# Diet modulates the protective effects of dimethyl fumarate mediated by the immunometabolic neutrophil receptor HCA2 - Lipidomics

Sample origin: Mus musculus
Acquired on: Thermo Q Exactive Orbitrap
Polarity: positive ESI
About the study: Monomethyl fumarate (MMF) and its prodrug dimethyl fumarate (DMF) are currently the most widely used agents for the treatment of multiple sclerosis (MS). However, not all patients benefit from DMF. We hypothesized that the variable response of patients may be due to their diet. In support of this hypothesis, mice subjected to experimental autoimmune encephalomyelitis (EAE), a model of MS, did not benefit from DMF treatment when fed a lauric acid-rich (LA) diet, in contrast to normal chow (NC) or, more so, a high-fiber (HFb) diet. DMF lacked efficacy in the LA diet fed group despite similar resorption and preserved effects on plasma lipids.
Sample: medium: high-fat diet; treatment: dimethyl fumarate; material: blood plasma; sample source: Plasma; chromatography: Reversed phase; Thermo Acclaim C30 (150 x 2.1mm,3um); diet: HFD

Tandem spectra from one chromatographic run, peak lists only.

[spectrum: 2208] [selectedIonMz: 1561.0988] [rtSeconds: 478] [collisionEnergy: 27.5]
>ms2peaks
    146.9823 947
    184.0746 711
    409.8755 156
    421.3570 146
    465.2414 161
    573.4936 185
    595.4748 634
    596.4747 449
    599.5107 166
    621.4904 1000
    622.4937 599
    719.4649 460
    720.4706 284
    745.4871 344
    746.4841 195
    778.5369 312
    779.5440 221
    800.3057 162
    804.5538 227
    805.5585 337
    810.2491 139
    1043.0762 147

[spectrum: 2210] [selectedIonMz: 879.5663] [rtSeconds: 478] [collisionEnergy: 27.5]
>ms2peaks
    86.0966 336
    89.0603 43
    91.0541 47
    91.9536 110
    93.0703 38
    146.9824 677
    147.9861 38
    151.1926 28
    184.0747 32
    309.2779 40
    412.1312 36
    601.2339 37
    695.5096 154
    696.5061 1000
    707.3675 36
    820.4948 56

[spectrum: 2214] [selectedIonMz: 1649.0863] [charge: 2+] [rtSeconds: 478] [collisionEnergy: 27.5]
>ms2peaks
    262.0324 83
    599.5051 235
    621.4885 1000
    622.4916 279
    645.4888 182
    745.4803 591
    746.4864 209
    769.4583 107
    804.5551 811
    805.5610 371
    828.5643 108
    929.5153 123
    1139.3428 123
    1287.4692 111
    3252.2651 146

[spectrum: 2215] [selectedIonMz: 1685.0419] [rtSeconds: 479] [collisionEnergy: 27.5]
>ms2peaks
    126.2613 96
    146.9822 653
    164.8676 123
    168.2334 164
    184.0736 212
    302.9797 145
    589.9957 163
    599.5095 257
    607.8251 172
    621.4857 1000
    622.4940 264
    645.4952 555
    695.5057 500
    719.4609 227
    745.4865 615
    746.4832 192
    769.4877 240
    804.5610 482

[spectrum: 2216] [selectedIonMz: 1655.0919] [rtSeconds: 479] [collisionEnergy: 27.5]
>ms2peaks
    130.9176 94
    146.9817 664
    177.1254 115
    184.0739 483
    185.4270 133
    191.8556 110
    198.0905 158
    246.4717 140
    319.9016 142
    343.9818 162
    411.3627 189
    439.8897 144
    578.5229 208
    599.5062 235
    621.4880 1000
    622.4899 560
    745.4828 572
    804.5535 629
    805.5638 281
    845.9720 200

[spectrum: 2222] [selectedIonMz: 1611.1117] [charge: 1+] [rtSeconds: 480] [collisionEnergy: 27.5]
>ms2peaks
    146.9821 797
    184.0734 212
    198.0896 91
    465.2390 66
    599.5085 150
    600.5067 58
    621.4866 759
    621.5855 58
    622.4902 562
    623.5044 73
    645.4872 1000
    646.4917 587
    678.9688 62
    745.4770 298
    746.4846 203
    769.4841 263
    770.4874 193
    804.5544 303
    805.5594 148
    828.3985 51
    828.5465 230
    829.5575 149

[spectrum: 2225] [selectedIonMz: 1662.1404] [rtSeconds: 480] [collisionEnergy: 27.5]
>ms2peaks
    125.0002 42
    146.9821 326
    184.0740 1000
    198.0892 74
    599.5038 58
    609.0002 41
    621.4874 353
    622.4902 291
    623.4965 77
    645.4941 67
    646.4943 53
    695.5020 198
    696.5077 239
    697.5110 86
    745.4849 104
    746.4858 57
    804.5602 69
    805.5581 107
    806.5571 51
    819.4998 50
    820.4959 74
    878.5685 52

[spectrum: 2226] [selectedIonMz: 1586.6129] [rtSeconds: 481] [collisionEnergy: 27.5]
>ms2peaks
    146.9823 434
    184.0739 87
    198.0896 46
    263.2372 20
    465.2384 34
    502.3307 14
    599.5057 220
    600.5071 30
    621.4872 1000
    621.6920 10
    622.4917 136
    745.3458 16
    745.4807 392
    746.4865 58
    804.5540 334
    805.5631 61

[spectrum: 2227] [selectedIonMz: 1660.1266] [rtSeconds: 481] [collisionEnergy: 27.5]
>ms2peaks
    146.9822 425
    152.2256 32
    198.0898 47
    203.4465 39
    341.2907 53
    438.3532 52
    599.5027 98
    621.4871 605
    695.5027 1000
    745.4811 214
    755.1104 62
    804.5588 189
    819.4989 198
    878.5718 131
    1096.8715 59
    1111.3600 62

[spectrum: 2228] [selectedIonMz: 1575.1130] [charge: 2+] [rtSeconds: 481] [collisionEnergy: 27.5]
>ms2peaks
    248.2769 229
    299.3448 332
    379.9715 283
    409.5414 247
    502.3311 765
    523.2173 291
    608.4752 421
    621.4907 1000
    622.4924 556
    745.4841 761
    746.4843 506
    761.5004 319
    804.5505 791
    935.7028 359

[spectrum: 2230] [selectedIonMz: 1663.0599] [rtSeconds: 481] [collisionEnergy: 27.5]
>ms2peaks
    124.9998 26
    146.9823 202
    184.0739 1000
    184.6740 25
    185.0766 31
    198.0894 33
    387.8415 25
    480.7098 32
    595.4581 28
    599.5038 41
    621.4849 284
    622.4954 122
    623.5012 48
    645.4906 46
    695.5009 48
    696.5099 111
    697.5132 55
    745.4854 88
    746.4783 69
    747.4932 45
    804.5576 91
    1565.0576 39

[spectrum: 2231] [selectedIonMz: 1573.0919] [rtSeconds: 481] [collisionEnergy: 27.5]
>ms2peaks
    146.9822 1000
    160.0555 158
    170.2971 127
    172.3944 139
    184.0737 616
    186.0866 191
    186.3844 165
    187.1277 143
    237.9724 155
    320.4845 202
    607.4710 926
    608.4762 731
    611.7697 212
    621.4824 932
    622.4935 463
    724.6289 215
    731.4678 231
    745.4797 355
    791.5424 333
    1156.9110 230
    1183.5654 246
    1511.8097 254

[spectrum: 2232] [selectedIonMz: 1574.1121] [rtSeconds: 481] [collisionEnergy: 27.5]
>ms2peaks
    108.4913 39
    116.4090 42
    123.3307 45
    146.9819 247
    149.6560 48
    175.0331 49
    184.0738 1000
    198.0906 69
    259.5376 75
    415.6253 78
    536.8474 86
    608.4762 133
    621.4893 292
    622.4963 144
    745.4877 113
    804.5624 120
    850.4167 107
    966.7477 101
    1079.2030 87
    1521.8899 96

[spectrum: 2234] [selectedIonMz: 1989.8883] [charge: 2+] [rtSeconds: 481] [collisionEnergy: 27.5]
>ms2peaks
    289.7446 161
    312.1721 117
    315.6994 121
    327.8856 120
    362.5905 131
    621.4875 1000
    622.4955 334
    645.4860 236
    646.4949 189
    690.5108 147
    745.4838 738
    746.4896 206
    804.5569 653
    805.5641 356
    828.5521 210
    969.9013 167
    1003.7725 182
    1021.1764 162

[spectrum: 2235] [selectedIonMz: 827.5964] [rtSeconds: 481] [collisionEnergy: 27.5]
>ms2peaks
    58.0585 23
    86.0966 42
    91.9492 230
    91.9557 73
    122.1008 29
    146.9819 35
    184.0739 1000
    185.0777 87
    209.0773 31
    417.8591 29
    508.0495 39
    508.1592 35
    508.3073 31
    748.7737 39

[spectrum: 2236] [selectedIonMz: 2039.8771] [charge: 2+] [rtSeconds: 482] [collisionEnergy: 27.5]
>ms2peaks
    328.2621 219
    345.0891 193
    377.2616 185
    386.2957 196
    500.5179 207
    602.7715 225
    621.4898 750
    622.4943 373
    645.4945 272
    745.4833 834
    804.5595 1000
    829.7975 253
    2324.7458 268

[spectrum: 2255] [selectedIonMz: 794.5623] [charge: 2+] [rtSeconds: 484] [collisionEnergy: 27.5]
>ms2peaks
    125.0002 26
    184.0740 1000
    794.5707 13

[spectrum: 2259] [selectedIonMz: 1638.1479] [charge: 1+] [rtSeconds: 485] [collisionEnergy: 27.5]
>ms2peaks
    124.9999 29
    146.9823 61
    184.0739 1000
    184.0978 14
    185.0775 57
    198.0893 16
    408.4533 11
    599.5049 21
    621.4886 112
    693.7759 14
    745.4780 48
    804.5563 38
    920.9384 14

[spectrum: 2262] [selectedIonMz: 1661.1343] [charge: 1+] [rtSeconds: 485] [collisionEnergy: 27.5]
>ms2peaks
    146.9822 779
    184.0745 91
    198.0897 84
    373.0430 89
    385.6276 88
    427.9660 102
    465.2353 111
    599.5085 169
    621.4885 1000
    622.4958 345
    642.2461 119
    645.4909 139
    695.5052 819
    696.5021 508
    745.4794 412
    746.4843 193
    804.5587 280
    805.5619 150
    820.5129 192
    878.5709 152
    879.5815 108
    1535.3356 108

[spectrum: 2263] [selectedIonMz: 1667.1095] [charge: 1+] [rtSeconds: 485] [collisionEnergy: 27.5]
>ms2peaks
    122.9319 11
    125.0001 39
    138.4145 12
    143.6082 12
    146.9822 21
    183.0885 16
    184.0739 1000
    185.0773 71
    278.8376 17
    330.4506 22
    450.2278 18
    592.3953 23
    621.4926 38
    665.5710 27
    1022.6767 24
    1318.1893 27

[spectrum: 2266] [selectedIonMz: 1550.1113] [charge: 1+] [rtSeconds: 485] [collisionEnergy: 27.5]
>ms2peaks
    132.4466 23
    133.5163 23
    134.6900 24
    164.9251 26
    174.1868 28
    184.0739 1000
    229.1410 30
    428.0632 40
    613.4674 40
    677.7774 39
    1185.9646 50

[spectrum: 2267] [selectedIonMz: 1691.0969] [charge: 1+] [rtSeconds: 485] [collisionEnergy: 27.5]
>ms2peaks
    146.9823 287
    166.4210 60
    184.0738 1000
    228.0859 54
    238.7798 56
    297.2063 60
    386.9169 67
    419.8174 65
    443.2607 63
    585.9319 78
    600.5073 79
    621.4900 301
    622.4905 235
    741.4899 70
    745.4834 198
    746.4789 127
    804.5565 86
    805.5645 91
    1041.6348 78
    1203.5018 82
    1226.5184 84
    1392.5054 87

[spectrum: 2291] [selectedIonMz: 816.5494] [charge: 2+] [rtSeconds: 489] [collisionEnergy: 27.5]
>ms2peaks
    146.9823 229
    184.0739 331
    185.0774 12
    325.2743 45
    489.2419 19
    611.5071 88
    633.4872 1000
    757.4814 264
    816.5525 136

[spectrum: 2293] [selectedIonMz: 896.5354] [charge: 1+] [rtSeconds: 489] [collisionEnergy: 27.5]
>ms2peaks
    86.0967 276
    91.9523 212
    133.0627 45
    146.9820 381
    179.2207 40
    339.2903 56
    383.6670 44
    506.2713 49
    623.5032 97
    645.4872 1000
    769.4819 214
    828.5522 155

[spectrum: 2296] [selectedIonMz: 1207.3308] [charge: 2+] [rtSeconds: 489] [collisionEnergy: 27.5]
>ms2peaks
    327.4400 195
    599.5088 300
    621.4891 1000
    622.2676 247
    622.4929 423
    645.4943 807
    727.1615 295
    745.4872 754
    804.5567 509
    828.5670 454
    1678.9159 321
    1843.7130 296

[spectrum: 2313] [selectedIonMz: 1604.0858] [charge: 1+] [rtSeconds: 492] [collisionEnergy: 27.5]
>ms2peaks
    115.8820 57
    146.9815 168
    167.3856 85
    182.8155 88
    184.0741 1000
    197.6559 93
    240.2910 92
    814.7280 154
    1052.3350 139
    1061.1249 168
    1112.3699 148
    1156.3088 167
    1235.5933 160
    1279.3267 180

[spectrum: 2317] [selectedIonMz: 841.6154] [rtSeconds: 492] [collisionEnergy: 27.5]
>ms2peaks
    72.9554 191
    91.9513 916
    177.8168 181
    184.0738 1000
    363.7430 206
    521.4040 252
    748.5169 221

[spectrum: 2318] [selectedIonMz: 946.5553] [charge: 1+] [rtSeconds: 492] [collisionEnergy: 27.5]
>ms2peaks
    86.9376 106
    91.9517 566
    146.9824 268
    220.2580 117
    251.2533 118
    643.4915 156
    695.5049 1000
    719.6086 177

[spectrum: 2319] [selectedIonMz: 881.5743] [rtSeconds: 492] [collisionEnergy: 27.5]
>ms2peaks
    89.0601 209
    91.9517 1000
    122.0530 235
    184.0739 412
    334.6619 224
    391.0863 208
    440.0096 228

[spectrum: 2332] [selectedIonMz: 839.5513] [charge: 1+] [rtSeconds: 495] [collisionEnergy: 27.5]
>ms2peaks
    86.0970 321
    91.9477 529
    91.9539 1000
    146.9824 843
    184.0738 650
    335.0338 314
    527.7792 374
    592.1359 382
    656.5103 597
    722.4637 431
    780.5042 485
    819.5306 389

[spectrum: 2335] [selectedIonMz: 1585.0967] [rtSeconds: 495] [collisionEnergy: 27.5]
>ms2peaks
    146.9814 702
    146.9913 129
    153.0810 116
    184.0720 124
    185.8930 115
    204.8520 141
    211.9281 147
    211.9520 133
    300.2331 156
    595.4728 790
    596.4749 451
    645.4884 1000
    646.4915 477
    719.4688 437
    720.4722 274
    778.5388 353
    914.3098 257
    1206.8503 240

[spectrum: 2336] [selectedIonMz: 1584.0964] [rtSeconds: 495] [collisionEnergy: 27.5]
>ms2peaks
    146.9816 546
    187.2443 99
    251.4409 114
    255.0110 110
    302.9975 145
    511.8894 163
    553.8209 145
    595.4716 1000
    645.4858 983
    680.2596 152
    719.4675 280
    769.4835 374
    778.5412 351
    921.5516 175

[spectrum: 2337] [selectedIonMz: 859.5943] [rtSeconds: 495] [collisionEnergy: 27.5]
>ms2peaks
    86.0965 43
    91.9524 127
    184.0740 1000
    185.0777 186
    186.0786 84
    186.1942 30
    553.5761 36
    601.1871 30
    718.4855 34

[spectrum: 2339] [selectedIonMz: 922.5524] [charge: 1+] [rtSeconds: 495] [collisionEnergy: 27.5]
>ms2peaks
    86.0968 313
    91.9494 188
    146.9823 472
    274.7587 67
    348.2320 67
    649.5237 121
    671.5034 1000
    677.7596 71
    795.4900 261
    854.5623 115

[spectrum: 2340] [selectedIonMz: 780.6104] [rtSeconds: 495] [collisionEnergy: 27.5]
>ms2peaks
    86.0967 114
    87.1001 18
    91.9537 12
    125.0002 15
    146.9822 224
    147.9855 24
    148.9865 17
    184.0739 1000
    185.0771 12
    575.4955 31
    595.4669 13
    596.4750 42
    597.4780 146
    721.4691 30

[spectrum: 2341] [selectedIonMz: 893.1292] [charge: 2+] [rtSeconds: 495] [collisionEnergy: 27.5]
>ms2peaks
    133.0856 167
    163.1208 97
    309.2784 1000
    310.2820 136
    400.7619 133
    492.0124 131
    494.2650 138
    751.4987 143
    848.6870 166
    952.1759 152
    1226.8860 192
    1551.5001 169

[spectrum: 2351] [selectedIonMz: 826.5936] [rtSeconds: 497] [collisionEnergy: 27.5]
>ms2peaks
    86.0968 64
    91.9493 75
    91.9556 33
    94.0800 13
    101.9974 12
    104.1073 30
    184.0740 1000
    280.3028 13
    417.8922 15
    605.9288 15

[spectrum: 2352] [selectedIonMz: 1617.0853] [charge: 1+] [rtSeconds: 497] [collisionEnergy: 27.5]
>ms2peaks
    125.8410 35
    144.5252 36
    146.9824 70
    181.1297 42
    184.0741 1000
    185.0785 48
    198.0885 51
    262.9739 57
    330.0943 60
    336.5521 54
    390.9756 58
    439.8367 68
    526.6974 72
    587.0320 94
    595.4694 125
    671.4980 81
    674.1034 73
    806.2318 76
    901.8326 74
    1111.7629 75

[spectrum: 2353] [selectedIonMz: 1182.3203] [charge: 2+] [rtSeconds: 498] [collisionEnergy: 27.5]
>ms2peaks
    247.1591 202
    251.2330 245
    251.9415 223
    269.9659 228
    293.2081 295
    529.1832 281
    595.4740 954
    596.4806 647
    621.4868 457
    719.4728 617
    778.5417 1000
    1068.7518 323
    1130.6077 313
    1297.5198 376
    1683.0952 352
    1786.0077 344

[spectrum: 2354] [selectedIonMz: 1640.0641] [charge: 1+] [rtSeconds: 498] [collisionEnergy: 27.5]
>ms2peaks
    146.9818 339
    184.0740 1000
    185.0771 132
    192.8113 74
    208.6569 84
    245.3231 83
    339.9683 102
    353.5297 109
    595.4759 359
    596.4727 192

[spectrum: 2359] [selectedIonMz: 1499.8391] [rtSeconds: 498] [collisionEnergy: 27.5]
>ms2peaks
    121.1321 24
    184.0739 1000
    989.6594 85
    1191.7473 157
    1192.7567 647
    1455.8135 38

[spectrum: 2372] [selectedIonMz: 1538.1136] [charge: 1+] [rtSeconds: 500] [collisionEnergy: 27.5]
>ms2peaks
    124.9997 27
    152.1128 12
    184.0739 1000
    213.5332 14
    244.7044 12
    273.2222 12
    360.4457 13
    444.3546 15
    692.6423 16
    782.5721 21
    1214.5242 14

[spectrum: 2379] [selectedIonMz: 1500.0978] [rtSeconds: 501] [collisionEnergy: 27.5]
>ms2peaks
    108.1765 33
    184.0740 1000
    201.3117 32
    209.0262 32
    873.3311 40
    1191.7357 57
    1192.7599 301

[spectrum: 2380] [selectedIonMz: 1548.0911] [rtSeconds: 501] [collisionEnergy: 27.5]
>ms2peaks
    113.0178 33
    115.0518 39
    117.8849 33
    122.5152 34
    123.2243 39
    125.0008 39
    127.0371 48
    145.1561 45
    146.9820 122
    184.0740 1000
    185.0764 73
    206.9997 58
    328.5666 57
    542.4929 110
    583.4709 85
    595.4834 77
    596.4745 86
    689.9495 85
    728.2527 71
    745.4869 87
    934.5939 97
    993.0251 83

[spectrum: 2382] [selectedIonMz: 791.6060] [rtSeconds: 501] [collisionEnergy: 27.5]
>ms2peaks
    86.0968 66
    91.9487 39
    91.9545 26
    104.1076 20
    146.9821 25
    184.0740 1000
    185.0777 54
    193.9837 17
    207.7865 19
    255.1122 16
    335.9481 16

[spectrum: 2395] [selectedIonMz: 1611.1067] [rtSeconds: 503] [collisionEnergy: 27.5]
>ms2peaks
    124.9999 22
    146.9824 89
    184.0739 1000
    198.0898 29
    595.4730 25
    596.4811 17
    621.4894 65
    622.4892 29
    623.5020 17
    645.4877 138
    646.4936 83
    647.4991 17
    666.4899 14
    719.4641 16
    745.4827 28
    746.4877 16
    769.4760 64
    770.4860 44
    805.5596 21
    806.5704 38
    828.5583 34
    829.5679 17

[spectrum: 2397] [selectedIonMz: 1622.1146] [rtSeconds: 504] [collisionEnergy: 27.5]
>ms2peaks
    112.3769 73
    116.8130 74
    125.8531 74
    146.9815 290
    184.0735 778
    198.0904 166
    205.2509 103
    225.5781 107
    442.7645 140
    455.2501 162
    460.0025 160
    621.4853 150
    645.4857 1000
    666.4899 196
    769.4827 439
    824.6440 169
    828.5511 177
    1550.7504 177

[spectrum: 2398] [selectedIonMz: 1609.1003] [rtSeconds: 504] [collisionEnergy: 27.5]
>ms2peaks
    110.8010 93
    113.3407 93
    126.8859 106
    141.2453 99
    146.9820 283
    163.8080 88
    184.0735 384
    230.3170 115
    297.7272 116
    299.2287 127
    326.1432 144
    347.7141 128
    535.2609 148
    595.4801 162
    645.4822 1000
    769.4827 410
    778.6783 179
    828.5620 197
    1475.1404 208

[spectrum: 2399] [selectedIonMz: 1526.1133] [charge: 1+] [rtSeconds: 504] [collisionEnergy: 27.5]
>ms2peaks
    119.4619 46
    128.0128 47
    130.5911 52
    136.5101 50
    184.0739 1000
    247.6344 57
    247.8559 62
    248.5172 49
    353.8672 56
    403.2928 55
    519.4402 67
    982.3417 68

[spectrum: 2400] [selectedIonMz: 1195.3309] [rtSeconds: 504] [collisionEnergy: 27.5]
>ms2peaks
    91.9531 63
    163.1120 65
    205.1233 36
    219.1751 440
    415.1757 105
    471.2394 61
    527.3014 38
    563.2293 1000
    564.2322 129
    619.2920 460
    620.2928 68
    675.3553 431
    676.3577 100
    711.2794 81
    729.2907 109
    731.4184 459
    732.4195 123
    767.3442 37
    787.4795 165
    843.5480 122
    844.5441 38
    899.6053 94

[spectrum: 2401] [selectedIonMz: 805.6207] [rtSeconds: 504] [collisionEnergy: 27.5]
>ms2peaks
    60.0812 12
    86.0967 45
    91.9528 39
    125.0004 19
    184.0740 1000

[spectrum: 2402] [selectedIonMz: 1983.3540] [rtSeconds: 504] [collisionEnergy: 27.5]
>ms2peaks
    184.0738 1000
    198.0892 81
    224.7809 55
    227.0592 44
    246.3941 48
    289.3181 53
    478.3321 112
    645.4933 120
    667.9054 66
    724.5181 73
    1012.5662 68
    1197.1597 72
    1273.3011 73

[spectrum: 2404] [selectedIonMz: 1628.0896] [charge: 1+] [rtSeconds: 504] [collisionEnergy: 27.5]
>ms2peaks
    124.8286 64
    184.0742 1000
    372.6569 130
    418.7845 111
    492.1478 118

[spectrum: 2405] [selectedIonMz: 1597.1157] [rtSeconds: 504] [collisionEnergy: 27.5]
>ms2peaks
    113.0856 47
    146.9814 168
    149.9818 49
    156.2189 54
    184.0738 1000
    189.2988 68
    190.3213 58
    483.2421 97
    505.4699 82
    542.4948 212
    577.4879 109
    645.4916 330
    646.4941 239
    658.7542 90
    666.4870 224
    671.5023 128

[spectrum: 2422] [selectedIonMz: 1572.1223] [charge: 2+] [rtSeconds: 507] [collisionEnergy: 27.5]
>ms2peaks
    542.4935 387
    543.4999 96
    550.3331 124
    621.4886 44
    623.5120 110
    645.4875 1000
    645.5875 66
    646.4941 188
    650.1620 41
    666.4835 470
    667.4951 122
    707.4745 51
    725.5638 306
    726.5641 82
    766.5742 46
    769.4813 558
    770.4885 164
    806.5728 297
    807.5815 79
    828.5527 737
    829.5543 233
    1055.7881 57

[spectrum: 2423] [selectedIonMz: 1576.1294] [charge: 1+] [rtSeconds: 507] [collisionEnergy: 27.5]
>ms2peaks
    125.0003 22
    184.0739 1000
    185.0772 70
    198.0894 12
    599.4559 11
    797.7276 12
    952.4395 14
    1092.1782 17
    1228.5692 12

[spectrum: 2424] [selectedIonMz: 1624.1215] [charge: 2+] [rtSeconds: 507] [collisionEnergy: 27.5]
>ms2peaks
    291.9581 35
    295.5166 36
    307.2419 29
    366.2236 35
    478.3361 60
    550.3312 185
    623.5062 134
    624.5106 43
    645.4882 1000
    645.5889 62
    646.4913 404
    647.4994 66
    769.4789 620
    769.6169 52
    770.4877 223
    806.5671 298
    807.5794 99
    820.5760 50
    828.5547 556
    829.5599 246
    830.5502 74

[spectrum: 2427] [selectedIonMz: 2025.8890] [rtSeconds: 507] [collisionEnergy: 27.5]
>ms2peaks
    144.3332 47
    146.9820 184
    184.0741 660
    198.0889 161
    231.6149 56
    255.9980 62
    335.0006 81
    621.4873 155
    623.4996 116
    645.4874 1000
    646.4945 247
    769.4816 366
    770.4762 186
    809.2019 86
    828.5552 282
    829.5801 103
    1479.9290 87

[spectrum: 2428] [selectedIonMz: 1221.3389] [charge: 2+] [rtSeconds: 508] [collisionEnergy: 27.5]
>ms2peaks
    184.0739 1000
    193.4902 77
    252.9727 85
    262.3752 85
    310.5687 89
    377.6877 106
    514.8591 112
    645.4890 439
    646.4929 123
    769.4865 167
    814.8903 123
    828.5472 154
    846.7498 110
    885.3968 143
    912.9746 136
    2271.3611 189

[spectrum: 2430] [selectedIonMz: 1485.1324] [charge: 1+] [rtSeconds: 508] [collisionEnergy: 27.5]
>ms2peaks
    116.0940 19
    124.8425 19
    125.0002 22
    184.0739 1000
    305.2527 22
    359.6545 23
    374.9090 18
    441.0292 19
    458.0302 19
    620.6709 23
    1137.7384 21
    1307.7661 25

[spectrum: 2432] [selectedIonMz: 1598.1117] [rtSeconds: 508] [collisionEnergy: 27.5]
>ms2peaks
    135.9628 69
    137.0901 73
    146.9820 281
    153.7884 81
    162.2460 75
    184.0738 1000
    184.6203 85
    259.9746 123
    276.3814 103
    645.4894 524
    646.4886 234
    672.5070 161
    769.4842 169
    1500.8402 143

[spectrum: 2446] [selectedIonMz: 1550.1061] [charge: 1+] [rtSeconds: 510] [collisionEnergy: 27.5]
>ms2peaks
    116.4071 25
    120.6965 25
    154.2600 30
    177.0716 29
    184.0740 1000
    237.8815 37
    412.0286 41
    727.0932 63
    941.8621 51
    1074.3650 56
    1090.9962 55

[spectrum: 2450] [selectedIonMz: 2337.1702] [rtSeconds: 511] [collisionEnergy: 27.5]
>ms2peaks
    184.0738 307
    198.0894 142
    247.5578 62
    273.1668 71
    346.8944 103
    349.3880 77
    542.4924 710
    645.4880 1000
    646.5034 154
    655.6196 88
    666.4879 604
    667.4918 112
    725.5616 221
    769.4810 496
    794.8453 101
    828.5520 464
    936.6809 92
    1134.6515 93
    1874.0656 109
